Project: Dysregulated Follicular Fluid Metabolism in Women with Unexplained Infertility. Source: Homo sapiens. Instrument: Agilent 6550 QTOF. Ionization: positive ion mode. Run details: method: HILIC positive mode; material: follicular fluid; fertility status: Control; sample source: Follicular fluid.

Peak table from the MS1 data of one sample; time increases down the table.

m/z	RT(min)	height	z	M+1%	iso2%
141.101	13.13	2.2e3	-	-	-
213.159	13.13	2.1e3	-	-	-
199.147	13.13	1.6e3	-	-	-
294.149	13.13	1.5e3	-	-	-
410.224	13.13	1.5e3	-	-	-
178.075	13.13	1.4e3	-	-	-
432.272	13.13	1.2e3	-	-	-
190.105	13.19	4.1e3	-	-	-
512.281	13.19	1.2e3	-	-	-
146.043	13.25	2.5e3	-	-	-
142.946	13.25	2.0e3	-	-	-
335.107	13.25	1.1e3	-	-	-
176.090	13.31	7.4e3	-	-	-
261.140	13.31	3.5e3	-	-	-
394.206	13.31	2.0e3	-	-	-
463.100	13.31	1.7e3	-	-	-
332.956	13.31	1.5e3	-	-	-
130.103	13.31	1.4e3	-	-	-
348.920	13.31	1.2e3	-	-	-
494.965	13.31	1.2e3	-	-	-
203.117	13.31	1.0e3	-	-	-
418.075	13.41	2.8e3	-	-	-
310.976	13.41	2.0e3	-	-	-
212.997	13.41	1.8e3	-	-	-
396.989	13.41	1.8e3	-	-	-
586.998	13.41	1.7e3	-	-	-
323.064	13.41	1.7e3	-	-	-
348.999	13.41	1.6e3	-	-	-
326.938	13.41	1.6e3	-	-	-
408.207	13.41	1.4e3	-	-	-
495.145	13.41	1.4e3	-	-	-
361.096	13.41	1.2e3	-	-	-
137.007	13.41	1.2e3	-	-	-
526.426	13.41	1.1e3	-	-	-
132.100	13.41	1.1e3	-	-	-
244.115	13.41	1.1e3	-	-	-
177.082	13.46	3.5e3	-	-	-
339.187	13.46	3.1e3	-	-	-
403.006	13.46	2.4e3	-	-	-
381.079	13.46	1.7e3	-	-	-
142.086	13.46	1.5e3	-	-	-
290.266	13.46	1.4e3	-	-	-
441.032	13.46	1.2e3	-	-	-
202.080	13.53	8.4e3	-	-	-
114.064	13.53	4.3e3	-	-	-
335.118	13.53	2.9e3	-	-	-
119.104	13.53	1.8e3	-	-	-
508.239	13.53	1.2e3	-	-	-
267.170	13.53	1.1e3	-	-	-
493.245	13.53	1.0e3	-	-	-
391.168	13.59	2.9e3	-	-	-
188.090	13.59	2.5e3	-	-	-
200.092	13.59	1.4e3	-	-	-
141.035	13.59	1.0e3	-	-	-
237.023	13.67	1.3e3	-	-	-
331.139	13.67	1.1e3	-	-	-
305.151	13.67	9.5e2	-	-	-
248.110	13.73	1.1e4	-	-	-
369.073	13.73	3.4e3	-	-	-
181.132	13.73	1.7e3	-	-	-
407.020	13.73	1.6e3	-	-	-
370.209	13.80	3.0e3	-	-	-
310.181	13.80	1.4e3	-	-	-
210.110	13.80	1.2e3	-	-	-
349.157	13.80	1.1e3	-	-	-
256.121	13.86	2.2e3	-	-	-
185.134	13.86	1.8e3	-	-	-
310.145	13.86	1.8e3	-	-	-
269.113	13.86	1.7e3	-	-	-
506.262	13.86	1.4e3	-	-	-
242.123	13.86	1.2e3	-	-	-
578.329	13.86	1.2e3	-	-	-
102.054	13.86	1.1e3	-	-	-
187.105	13.95	5.6e3	-	-	-
168.976	13.95	1.5e3	-	-	-
267.124	13.95	1.3e3	-	-	-
155.079	13.95	1.3e3	-	-	-
250.985	13.95	1.2e3	-	-	-
271.160	13.95	1.1e3	-	-	-
112.046	14.01	4.9e3	-	-	-
145.096	14.01	1.1e3	-	-	-
263.053	14.08	1.6e3	-	-	-
130.085	14.14	9.2e3	-	-	-
192.075	14.14	1.5e3	-	-	-
267.111	14.14	1.4e3	-	-	-
134.968	14.14	1.2e3	-	-	-
150.028	14.14	1.1e3	-	-	-
144.064	14.23	2.4e3	-	-	-
135.050	14.23	1.5e3	-	-	-
378.166	14.23	1.2e3	-	-	-
125.106	14.23	1.0e3	-	-	-
154.048	14.29	6.8e3	-	-	-
162.073	14.29	2.9e3	-	-	-
381.185	14.29	2.6e3	-	-	-
138.090	14.29	2.5e3	-	-	-
173.061	14.29	1.9e3	-	-	-
333.177	14.29	1.8e3	-	-	-
339.155	14.29	1.5e3	-	-	-
428.222	14.29	1.5e3	-	-	-
366.084	14.29	1.3e3	-	-	-
854.575	14.29	1.2e3	-	-	-
482.401	14.29	1.1e3	-	-	-
119.088	14.36	5.3e3	-	-	-
137.081	14.36	2.4e3	-	-	-
136.059	14.36	2.4e3	-	-	-
318.138	14.36	2.3e3	-	-	-
252.103	14.36	1.4e3	-	-	-
240.088	14.36	1.4e3	-	-	-
265.153	14.36	1.2e3	-	-	-
325.185	14.41	2.0e3	-	-	-
335.105	14.41	1.4e3	-	-	-
313.142	14.41	1.4e3	-	-	-
488.248	14.41	1.3e3	-	-	-
246.240	14.41	1.3e3	-	-	-
493.246	14.41	1.2e3	-	-	-
366.202	14.51	4.9e3	-	-	-
126.054	14.51	3.1e3	-	-	-
478.230	14.51	2.7e3	-	-	-
274.090	14.51	2.5e3	-	-	-
451.253	14.51	1.7e3	-	-	-
363.172	14.51	1.6e3	-	-	-
276.092	14.57	9.5e3	-	-	-
301.137	14.57	1.5e3	-	-	-
170.117	14.57	1.4e3	-	-	-
147.075	14.63	8.9e3	-	-	-
217.048	14.63	7.7e3	-	-	-
320.079	14.63	2.1e3	-	-	-
348.191	14.63	1.8e3	-	-	-
107.049	14.63	1.6e3	-	-	-
379.198	14.69	7.6e3	-	-	-
411.222	14.69	7.1e3	1	30	-
525.301	14.69	5.3e3	1	34	-
482.260	14.69	4.8e3	1	36	-
309.095	14.69	4.2e3	-	-	-
451.221	14.69	4.2e3	-	-	-
347.123	14.69	3.9e3	-	-	-
298.098	14.69	3.6e3	-	-	-
427.224	14.69	3.4e3	-	-	-
422.209	14.69	3.0e3	-	-	-
505.275	14.69	3.0e3	-	-	-
396.226	14.69	2.9e3	-	-	-
438.237	14.69	2.7e3	-	-	-
608.339	14.69	2.6e3	-	-	-
536.317	14.69	2.3e3	-	-	-
533.270	14.69	2.0e3	-	-	-
562.332	14.69	1.9e3	-	-	-
521.271	14.69	1.9e3	-	-	-
325.142	14.69	1.8e3	-	-	-
140.068	14.69	1.7e3	-	-	-
477.281	14.69	1.7e3	-	-	-
563.281	14.69	1.6e3	-	-	-
367.137	14.69	1.6e3	-	-	-
420.259	14.69	1.6e3	-	-	-
510.307	14.69	1.5e3	-	-	-
265.048	14.69	1.5e3	-	-	-
312.197	14.69	1.4e3	-	-	-
322.176	14.77	1.1e4	-	-	-
102.054	14.77	1.1e4	-	-	-
452.249	14.77	9.9e3	1	32	-
383.228	14.77	9.7e3	1	32	-
409.207	14.77	9.3e3	1	24	-
412.254	14.77	9.3e3	1	27	-
425.204	14.77	9.2e3	-	-	-
341.218	14.77	8.4e3	-	-	-
511.286	14.77	8.2e3	1	28	-
454.264	14.77	8.0e3	1	36	-
483.291	14.77	7.2e3	1	30	-
393.212	14.77	6.6e3	-	-	-
422.238	14.77	6.0e3	-	-	-
340.187	14.77	5.9e3	-	-	-
495.290	14.77	5.4e3	-	-	-
480.244	14.77	4.9e3	1	30	-
437.238	14.77	4.8e3	-	-	-
388.146	14.77	4.8e3	-	-	-
376.148	14.77	4.8e3	-	-	-
464.249	14.77	4.6e3	-	-	-
404.142	14.77	4.4e3	-	-	-
492.244	14.77	3.9e3	-	-	-
448.255	14.77	3.9e3	1	42	-
554.327	14.77	3.8e3	1	46	-
438.269	14.77	3.7e3	1	38	-
582.323	14.77	3.4e3	-	-	-
324.156	14.77	3.2e3	-	-	-
496.241	14.77	3.2e3	-	-	-
426.268	14.77	3.1e3	-	-	-
377.220	14.77	3.1e3	-	-	-
580.341	14.77	3.1e3	-	-	-
325.187	14.77	3.0e3	-	-	-
507.290	14.77	3.0e3	-	-	-
317.112	14.77	3.0e3	-	-	-
465.279	14.77	2.8e3	-	-	-
568.341	14.77	2.8e3	-	-	-
394.242	14.77	2.8e3	-	-	-
459.183	14.77	2.6e3	-	-	-
553.297	14.77	2.5e3	-	-	-
578.327	14.77	2.5e3	-	-	-
169.095	14.77	2.5e3	-	-	-
519.291	14.77	2.4e3	-	-	-
465.239	14.77	2.3e3	-	-	-
547.285	14.77	2.3e3	-	-	-
431.190	14.77	2.3e3	-	-	-
410.238	14.77	2.2e3	-	-	-
490.265	14.77	2.2e3	-	-	-
462.268	14.77	2.1e3	-	-	-
625.363	14.77	2.1e3	-	-	-
406.152	14.77	2.1e3	-	-	-
526.330	14.77	2.1e3	-	-	-
637.366	14.77	2.0e3	-	-	-
490.228	14.77	2.0e3	-	-	-
504.243	14.77	1.9e3	-	-	-
539.313	14.77	1.9e3	-	-	-
549.301	14.77	1.8e3	-	-	-
564.311	14.77	1.8e3	-	-	-
334.140	14.77	1.8e3	-	-	-
651.379	14.77	1.8e3	-	-	-
455.294	14.77	1.7e3	-	-	-
538.331	14.77	1.7e3	-	-	-
411.107	14.77	1.7e3	-	-	-
467.293	14.77	1.7e3	-	-	-
548.314	14.77	1.7e3	-	-	-
590.327	14.77	1.6e3	-	-	-
248.093	14.77	1.6e3	-	-	-
434.209	14.77	1.6e3	-	-	-
521.305	14.77	1.5e3	-	-	-
429.118	14.77	1.5e3	-	-	-
319.164	14.77	1.5e3	-	-	-
594.357	14.77	1.5e3	-	-	-
293.185	14.77	1.5e3	-	-	-
418.160	14.77	1.4e3	-	-	-
305.963	14.77	1.4e3	-	-	-
473.199	14.77	1.4e3	-	-	-
269.152	14.77	1.4e3	-	-	-
498.262	14.77	1.3e3	-	-	-
579.315	14.77	1.3e3	-	-	-
508.240	14.77	1.3e3	-	-	-
281.149	14.84	1.1e4	1	19	-
395.228	14.84	1.0e4	-	-	-
255.135	14.84	1.0e4	-	-	-
251.032	14.84	9.0e3	-	-	-
494.260	14.84	8.6e3	-	-	-
468.245	14.84	7.9e3	1	29	-
466.265	14.84	7.7e3	1	32	-
439.218	14.84	7.3e3	-	-	-
338.170	14.84	7.0e3	-	-	-
266.105	14.84	6.7e3	-	-	-
523.286	14.84	5.7e3	1	33	-
424.253	14.84	5.2e3	-	-	-
363.203	14.84	4.9e3	-	-	-
537.302	14.84	4.6e3	1	41	-
247.108	14.84	4.3e3	-	-	-
286.129	14.84	4.1e3	-	-	-
407.226	14.84	3.9e3	-	-	-
381.211	14.84	3.8e3	-	-	-
434.238	14.84	3.7e3	-	-	-
493.274	14.84	3.7e3	-	-	-
539.283	14.84	3.7e3	-	-	-
436.253	14.84	3.4e3	-	-	-
192.022	14.84	3.1e3	-	-	-
313.035	14.84	3.1e3	-	-	-
566.325	14.84	3.0e3	-	-	-
188.173	14.84	2.9e3	-	-	-
238.109	14.84	2.8e3	-	-	-
214.004	14.84	2.5e3	-	-	-
478.263	14.84	2.5e3	-	-	-
101.106	14.84	2.4e3	-	-	-
596.338	14.84	2.3e3	-	-	-
331.127	14.84	2.2e3	-	-	-
367.200	14.84	2.2e3	-	-	-
474.233	14.84	2.2e3	-	-	-
480.279	14.84	2.1e3	-	-	-
406.242	14.84	2.0e3	-	-	-
188.090	14.84	2.0e3	-	-	-
185.136	14.84	2.0e3	-	-	-
349.081	14.84	2.0e3	-	-	-
477.251	14.84	1.9e3	-	-	-
550.330	14.84	1.8e3	-	-	-
342.217	14.84	1.8e3	-	-	-
491.295	14.84	1.8e3	-	-	-
367.232	14.84	1.7e3	-	-	-
291.065	14.84	1.7e3	-	-	-
639.382	14.84	1.6e3	-	-	-
481.277	14.84	1.5e3	-	-	-
436.223	14.84	1.5e3	-	-	-
446.240	14.84	1.4e3	-	-	-
469.282	14.84	1.4e3	-	-	-
380.253	14.84	1.4e3	-	-	-
214.091	14.90	5.5e3	-	-	-
419.191	14.90	4.9e3	-	-	-
509.305	14.90	4.6e3	-	-	-
462.233	14.90	4.5e3	1	41	-
351.201	14.90	3.9e3	-	-	-
497.305	14.90	3.7e3	-	-	-
381.204	14.90	3.3e3	-	-	-
565.297	14.90	3.2e3	-	-	-
409.242	14.90	2.9e3	-	-	-
256.135	14.90	2.6e3	-	-	-
594.323	14.90	2.5e3	-	-	-
551.281	14.90	2.4e3	-	-	-
535.286	14.90	2.4e3	-	-	-
256.120	14.90	2.4e3	-	-	-
510.256	14.90	2.4e3	-	-	-
310.162	14.90	2.3e3	-	-	-
395.195	14.90	2.0e3	-	-	-
402.164	14.90	2.0e3	-	-	-
391.231	14.90	2.0e3	-	-	-
113.074	14.90	1.9e3	-	-	-
496.281	14.90	1.9e3	-	-	-
377.134	14.90	1.9e3	-	-	-
551.317	14.90	1.8e3	-	-	-
450.267	14.90	1.7e3	-	-	-
506.265	14.90	1.7e3	-	-	-
417.212	14.90	1.6e3	-	-	-
331.090	14.90	1.4e3	-	-	-
533.304	14.90	1.2e3	-	-	-
145.096	14.90	1.2e3	-	-	-
309.180	14.96	4.0e3	-	-	-
450.235	14.96	4.0e3	-	-	-
226.108	14.96	3.2e3	-	-	-
394.203	14.96	2.8e3	-	-	-
508.276	14.96	2.7e3	-	-	-
349.211	14.96	2.1e3	-	-	-
291.085	14.96	1.6e3	-	-	-
447.185	14.96	1.5e3	-	-	-
492.278	14.96	1.5e3	-	-	-
341.188	14.96	1.5e3	-	-	-
391.197	15.05	9.8e3	1	24	-
476.249	15.05	5.2e3	-	-	-
356.173	15.05	2.0e3	-	-	-
199.150	15.05	1.6e3	-	-	-
408.226	15.05	1.3e3	-	-	-
406.215	15.11	2.9e3	-	-	-
435.018	15.11	2.7e3	-	-	-
114.101	15.11	1.8e3	-	-	-
306.145	15.11	1.5e3	-	-	-
167.116	15.11	1.3e3	-	-	-
205.078	15.18	5.4e3	-	-	-
408.196	15.18	1.9e3	-	-	-
460.109	15.18	1.4e3	-	-	-
381.185	15.24	3.1e3	-	-	-
222.111	15.24	1.9e3	-	-	-
447.224	15.24	1.8e3	-	-	-
509.273	15.24	1.5e3	-	-	-
313.139	15.24	1.2e3	-	-	-
311.195	15.33	2.9e3	-	-	-
277.091	15.33	2.7e3	-	-	-
340.153	15.33	1.7e3	-	-	-
271.158	15.33	1.0e3	-	-	-
330.145	15.38	3.9e3	-	-	-
226.080	15.38	1.8e3	-	-	-
303.135	15.38	1.6e3	-	-	-
265.153	15.38	1.2e3	-	-	-
100.074	15.45	7.9e3	-	-	-
150.028	15.45	1.4e3	-	-	-
125.106	15.45	1.2e3	-	-	-
124.038	15.51	2.6e3	-	-	-
173.061	15.51	1.8e3	-	-	-
225.132	15.51	1.2e3	-	-	-
476.294	15.51	1.1e3	-	-	-
245.094	15.60	1.6e3	-	-	-
127.072	15.60	1.6e3	-	-	-
130.103	15.60	1.5e3	-	-	-
137.007	15.60	1.3e3	-	-	-
355.174	15.66	5.8e3	-	-	-
300.106	15.66	2.0e3	-	-	-
325.140	15.66	1.7e3	-	-	-
237.023	15.66	1.3e3	-	-	-
147.112	15.66	1.3e3	-	-	-
324.156	15.73	2.9e3	-	-	-
293.114	15.73	1.7e3	-	-	-
108.079	15.73	1.6e3	-	-	-
134.968	15.73	1.5e3	-	-	-
328.171	15.73	1.4e3	-	-	-
331.146	15.73	1.2e3	-	-	-
128.116	15.73	1.1e3	-	-	-
191.027	15.73	1.1e3	-	-	-
311.161	15.79	7.2e3	-	-	-
285.129	15.79	3.1e3	-	-	-
147.047	15.79	2.3e3	-	-	-
438.204	15.79	1.5e3	-	-	-
496.269	15.79	1.5e3	-	-	-
273.005	15.79	1.3e3	-	-	-
194.115	15.87	8.5e3	-	-	-
497.259	15.87	3.8e3	-	-	-
219.086	15.87	3.7e3	-	-	-
166.086	15.87	1.5e3	-	-	-
319.165	15.87	1.4e3	-	-	-
267.111	15.87	1.3e3	-	-	-
366.939	15.87	1.3e3	-	-	-
376.223	15.87	1.1e3	-	-	-
123.053	15.93	2.0e3	-	-	-
192.074	15.93	1.8e3	-	-	-
253.011	15.93	1.2e3	-	-	-
179.054	15.93	1.1e3	-	-	-
383.196	15.93	1.1e3	-	-	-
367.167	16.00	2.4e3	-	-	-
335.104	16.00	2.1e3	-	-	-
307.129	16.00	2.1e3	-	-	-
103.130	16.00	1.9e3	-	-	-
312.162	16.00	1.8e3	-	-	-
135.049	16.00	1.6e3	-	-	-
